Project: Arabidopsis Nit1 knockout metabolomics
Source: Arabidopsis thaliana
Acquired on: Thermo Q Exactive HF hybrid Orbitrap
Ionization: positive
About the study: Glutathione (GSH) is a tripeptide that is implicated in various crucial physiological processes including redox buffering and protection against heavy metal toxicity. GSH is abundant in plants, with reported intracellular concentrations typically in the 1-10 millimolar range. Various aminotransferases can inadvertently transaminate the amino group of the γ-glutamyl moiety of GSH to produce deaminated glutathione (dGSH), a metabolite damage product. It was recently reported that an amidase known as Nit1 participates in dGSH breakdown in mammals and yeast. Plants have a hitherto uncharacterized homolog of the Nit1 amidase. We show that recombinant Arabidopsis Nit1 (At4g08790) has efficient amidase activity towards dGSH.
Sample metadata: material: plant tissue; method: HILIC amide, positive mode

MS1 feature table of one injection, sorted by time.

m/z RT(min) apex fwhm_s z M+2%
176.0707 1.77 7.7e5 4 1 -
61.0399 1.77 9.7e5 2 - -
118.0652 1.78 1.9e6 13 - -
182.0814 1.78 5.8e5 10 - -
230.2481 1.79 2.7e6 3 1 -
401.1380 1.79 1.3e6 5 1 5
75.0554 1.79 5.7e5 4 - -
220.1367 1.83 1.8e6 5 1 4
335.1604 1.83 1.7e6 8 1 3
92.0370 1.83 1.3e6 4 - -
372.3476 1.83 5.4e5 3 1 -
116.0707 1.84 1.1e6 3 - -
342.1043 1.84 4.6e6 5 1 8
575.1764 1.84 1.0e6 4 1 8
364.0862 1.84 7.9e5 5 1 11
189.0946 1.85 1.1e6 3 1 -
61.0399 1.85 1.1e6 4 - -
324.0936 1.85 5.1e5 10 1 -
116.0707 1.86 3.0e6 4 1 -
158.0271 1.88 3.7e6 4 - -
813.2582 1.91 1.0e6 11 1 -
387.2017 1.91 7.9e5 4 1 -
510.1696 1.91 6.0e5 16 - -
131.0526 1.91 1.3e6 2 - -
61.0399 1.91 9.6e5 2 - -
137.0632 1.92 2.7e6 3 1 4
163.1330 1.93 2.2e6 14 - -
74.0965 1.94 7.0e5 4 - -
369.3843 1.95 1.4e6 3 1 -
829.2321 1.95 8.7e5 12 1 -
278.1503 1.95 5.4e5 6 1 -
122.0965 1.95 2.3e6 2 1 -
131.0526 1.97 3.9e6 4 1 5
253.0644 1.97 2.9e6 4 1 6
365.0494 1.97 2.0e6 4 1 14
349.0754 1.97 1.5e6 5 1 10
327.0935 1.97 6.3e5 4 - -
168.0657 1.98 2.7e6 18 1 -
235.1807 1.98 2.0e6 3 1 -
103.0577 1.98 1.3e6 4 1 -
303.1342 1.98 1.2e6 5 1 -
384.1327 1.98 8.3e5 4 1 -
150.0551 1.98 7.6e5 18 - -
372.1514 1.98 7.2e5 2 - -
183.0654 2.00 6.4e5 6 1 -
91.0543 2.02 1.5e6 2 - -
517.1705 2.02 5.5e5 9 1 -
158.1904 2.02 5.2e5 3 - -
180.1020 2.03 3.4e6 3 1 -
535.1814 2.03 3.1e6 10 1 8
808.3028 2.03 2.9e6 10 1 12
120.0809 2.03 5.8e5 2 - -
144.1748 2.03 1.4e6 3 - -
598.2506 2.03 5.6e5 2 1 -
370.0955 2.03 5.1e5 5 1 -
109.0431 2.04 2.8e6 6 - -
109.0455 2.04 1.7e6 6 - -
419.1552 2.04 1.2e6 6 1 -
92.0370 2.04 1.1e6 3 - -
179.0701 2.04 9.5e5 6 1 -
99.0918 2.04 7.7e5 3 - -
147.0441 2.05 4.3e6 6 - -
91.0543 2.05 3.6e6 5 - -
137.0598 2.05 2.2e6 7 - -
179.0740 2.05 1.2e6 4 - -
161.0632 2.05 1.1e6 4 1 -
119.0492 2.05 6.7e5 6 - -
109.2939 2.05 5.3e5 6 - -
158.0271 2.06 4.2e6 7 - -
118.0653 2.06 2.9e6 3 - -
77.0389 2.06 5.9e5 31 - -
200.1468 2.07 8.1e5 2 - -
127.1231 2.07 7.6e5 3 - -
206.1212 2.07 5.9e5 5 - -
436.1538 2.08 1.2e6 5 - -
316.1393 2.10 1.4e6 4 1 -
350.2178 2.10 6.9e5 3 - -
430.3896 2.10 6.2e5 2 - -
247.1542 2.10 5.6e5 4 - -
133.1012 2.10 3.1e6 3 1 -
137.0962 2.10 2.6e6 4 1 -
155.0703 2.10 1.2e6 4 1 -
335.1604 2.11 2.0e6 5 1 -
146.0602 2.11 2.0e6 4 1 -
207.0766 2.11 1.8e6 4 1 -
388.2333 2.11 1.4e6 5 1 -
182.0814 2.11 8.7e5 5 - -
409.1627 2.11 6.6e5 3 - -
141.0039 2.12 2.4e6 5 - -
330.1043 2.12 2.2e6 4 1 8
117.0370 2.12 1.8e6 5 - -
234.1525 2.12 1.1e6 2 - -
220.0817 2.12 9.6e5 5 - -
308.1131 2.12 5.7e5 5 - -
86.0601 2.12 5.5e5 5 - -
416.2648 2.12 5.4e5 6 - -
131.0526 2.14 7.6e5 2 - -
292.1182 2.14 5.7e5 5 - -
369.1911 2.15 3.3e6 4 1 -
364.1969 2.15 3.2e6 3 1 -
188.1283 2.15 3.2e6 55 - -
183.0654 2.15 1.4e6 5 - -
330.1914 2.15 1.2e6 6 - -
402.3582 2.15 7.9e5 3 1 -
296.1706 2.15 5.9e5 4 - -
223.1331 2.15 5.3e5 4 - -
343.1079 2.16 5.9e5 6 - -
342.1043 2.18 4.5e6 6 - -
189.1275 2.18 3.0e6 5 1 -
285.1335 2.18 1.4e6 5 1 -
167.1068 2.18 1.2e6 6 1 -
92.0370 2.18 9.9e5 6 - -
142.1228 2.18 8.6e5 47 - -
105.0700 2.18 7.9e5 5 - -
85.0285 2.18 7.9e5 6 - -
324.0933 2.18 7.5e5 6 - -
350.1814 2.18 7.4e5 6 - -
323.0887 2.18 6.7e5 4 - -
125.0962 2.18 5.3e5 6 - -
336.1080 2.18 5.2e5 5 - -
163.0602 2.18 5.1e5 6 - -
387.2016 2.19 4.7e6 5 1 -
165.1276 2.19 4.5e6 5 1 -
183.1381 2.19 2.3e6 5 1 -
107.0856 2.19 2.2e6 5 1 -
147.1169 2.19 1.9e6 5 1 -
180.0868 2.19 1.6e6 6 - -
425.1575 2.19 1.6e6 5 1 -
149.0962 2.19 1.5e6 4 1 -
123.0805 2.19 1.5e6 5 - -
145.0496 2.19 1.3e6 6 - -
127.0391 2.19 9.0e5 7 - -
121.1013 2.19 8.8e5 7 - -
409.1836 2.19 7.7e5 5 1 -
205.0709 2.19 6.8e5 5 - -
401.1374 2.19 6.6e5 4 1 -
97.0649 2.19 6.0e5 5 - -
179.1431 2.19 5.7e5 4 - -
151.0755 2.19 5.6e5 7 - -
155.1543 2.20 1.3e6 3 1 -
432.2596 2.20 1.2e6 5 1 -
192.1053 2.21 1.1e6 3 - -
480.1589 2.21 9.3e5 7 1 -
323.0531 2.21 5.4e5 4 - -
223.0538 2.21 3.0e6 4 - -
399.1517 2.21 2.4e6 6 1 -
285.0972 2.21 2.0e6 5 1 -
136.0619 2.21 1.2e6 5 - -
123.0442 2.21 7.0e5 4 - -
131.1565 2.21 5.4e5 2 - -
102.0550 2.22 1.1e6 1 - -
479.1513 2.22 5.3e5 7 - -
103.9556 2.23 1.9e6 4 - -
121.9663 2.23 1.8e6 3 - -
105.9538 2.23 8.1e5 4 - -
123.9645 2.23 8.1e5 2 - -
131.1626 2.24 4.0e6 2 - -
102.0551 2.24 3.2e6 4 - -
243.0861 2.24 7.7e5 5 - -
294.0823 2.24 6.6e5 8 - -
133.1013 2.25 2.8e6 5 1 -
561.1608 2.25 2.6e6 8 - -
118.0652 2.25 1.9e6 3 - -
404.1557 2.25 1.7e6 8 1 -
137.0962 2.25 1.6e6 6 1 -
310.1322 2.25 1.6e6 6 1 -
148.0791 2.25 6.8e5 5 - -
280.1394 2.25 6.2e5 5 - -
596.1979 2.25 5.9e5 6 1 -
339.1195 2.25 5.3e5 5 - -
252.0725 2.26 1.1e6 4 - -
155.0605 2.26 9.5e5 6 - -
269.1023 2.26 9.0e5 4 1 -
282.1551 2.26 7.7e5 5 - -
286.1288 2.26 6.1e5 4 - -
366.2127 2.26 6.0e5 6 - -
174.1126 2.26 5.2e5 15 - -
274.1410 2.27 5.8e5 2 - -
359.1705 2.28 3.6e6 4 1 -
400.1067 2.28 3.1e6 4 1 -
366.1188 2.28 1.3e6 5 1 -
562.1641 2.28 8.4e5 7 - -
385.1862 2.28 8.1e5 6 - -
227.1279 2.28 6.2e5 5 - -
197.1174 2.28 6.2e5 5 - -
376.1970 2.28 5.7e5 4 - -
224.0767 2.29 3.8e6 28 - -
350.2178 2.29 3.6e6 5 1 -
131.0526 2.29 3.6e6 4 - -
118.0652 2.29 2.1e6 2 - -
319.1502 2.29 8.2e5 5 - -
171.1381 2.29 8.0e5 5 - -
158.0272 2.31 4.0e6 6 - -
167.1544 2.31 1.2e6 2 - -
214.1018 2.31 6.0e5 15 - -
163.1330 2.32 2.0e6 95 - -
214.0803 2.32 7.8e5 5 - -
327.0935 2.33 7.3e5 6 - -
316.2122 2.34 9.2e5 3 1 -
274.2744 2.35 7.0e5 2 1 -
